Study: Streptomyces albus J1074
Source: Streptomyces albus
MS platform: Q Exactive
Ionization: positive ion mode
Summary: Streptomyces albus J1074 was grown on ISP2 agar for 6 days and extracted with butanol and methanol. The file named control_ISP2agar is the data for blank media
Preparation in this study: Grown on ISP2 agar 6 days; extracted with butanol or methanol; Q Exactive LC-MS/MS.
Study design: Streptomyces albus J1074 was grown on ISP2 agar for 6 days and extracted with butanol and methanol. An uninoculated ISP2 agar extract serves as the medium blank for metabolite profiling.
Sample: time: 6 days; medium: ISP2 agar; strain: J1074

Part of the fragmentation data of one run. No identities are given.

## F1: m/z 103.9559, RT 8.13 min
81.572;69
90.240;74
103.956;100

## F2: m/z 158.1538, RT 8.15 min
102.092;27
116.045;1
158.154;100

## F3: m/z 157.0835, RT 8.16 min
92.948;4
115.964;100
133.965;3
133.975;16
157.084;85

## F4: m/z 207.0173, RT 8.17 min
115.964;100
124.087;3
133.975;15
165.114;12
165.991;4
184.001;5

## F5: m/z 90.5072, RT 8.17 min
84.946;9
88.005;100

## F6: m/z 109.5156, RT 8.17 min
81.070;9
85.007;24
86.007;4
87.005;100

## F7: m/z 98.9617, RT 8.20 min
81.071;13
87.004;4
88.005;100
97.010;33
98.962;5

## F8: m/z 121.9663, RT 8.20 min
88.124;5
95.060;7
103.956;12
121.966;100

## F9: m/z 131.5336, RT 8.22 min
86.097;4
88.005;100
97.010;34
115.964;26
116.972;4
121.966;19

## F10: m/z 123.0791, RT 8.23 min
81.070;9
82.053;100
123.080;13

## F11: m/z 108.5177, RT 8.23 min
81.070;57
85.007;55
86.007;72
88.005;100

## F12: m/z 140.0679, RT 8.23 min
98.072;3
98.962;10
116.972;100
140.068;64

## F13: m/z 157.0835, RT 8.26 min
92.949;8
115.964;100
133.974;17
157.084;84

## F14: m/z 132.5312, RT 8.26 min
86.097;18
88.005;7
88.022;9
89.002;100
98.008;33
100.014;5
117.960;26
118.968;6
121.966;9

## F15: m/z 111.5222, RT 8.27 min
88.005;100
89.002;57
97.010;33
98.008;17

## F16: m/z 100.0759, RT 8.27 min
83.086;57
88.005;18
89.002;29
97.010;6
98.007;9
100.076;100

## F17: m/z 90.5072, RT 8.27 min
84.946;10
88.005;100

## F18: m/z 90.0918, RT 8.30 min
84.946;10
88.005;100
90.092;42

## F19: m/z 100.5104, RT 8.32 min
83.086;97
89.002;100
98.008;38

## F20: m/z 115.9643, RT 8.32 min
92.949;100
98.072;31
98.097;14
115.964;72

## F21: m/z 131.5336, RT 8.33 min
86.097;7
88.005;100
97.010;31
103.956;4
115.964;27
116.972;4
121.966;23

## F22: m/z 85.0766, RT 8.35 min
84.973;2
85.040;100
85.048;22
85.077;96

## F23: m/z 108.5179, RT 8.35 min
82.066;100
89.992;68

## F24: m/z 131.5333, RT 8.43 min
86.097;6
88.005;100
97.010;33
103.956;5
115.964;27
116.972;5
121.966;34

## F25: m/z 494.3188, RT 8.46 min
253.042;43
309.105;100
365.167;91
421.231;4

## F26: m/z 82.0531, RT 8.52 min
81.045;26
82.049;32
82.053;100
82.066;57

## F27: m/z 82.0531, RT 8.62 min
81.045;32
82.049;38
82.053;100
82.066;55

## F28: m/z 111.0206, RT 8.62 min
83.061;4
84.081;4
88.005;100
93.070;3
94.065;7
97.010;34

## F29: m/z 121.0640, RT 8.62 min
81.045;100
91.055;3
93.070;32
121.064;92

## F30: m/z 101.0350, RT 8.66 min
83.050;28
84.069;5
84.081;14
84.089;7
101.035;100
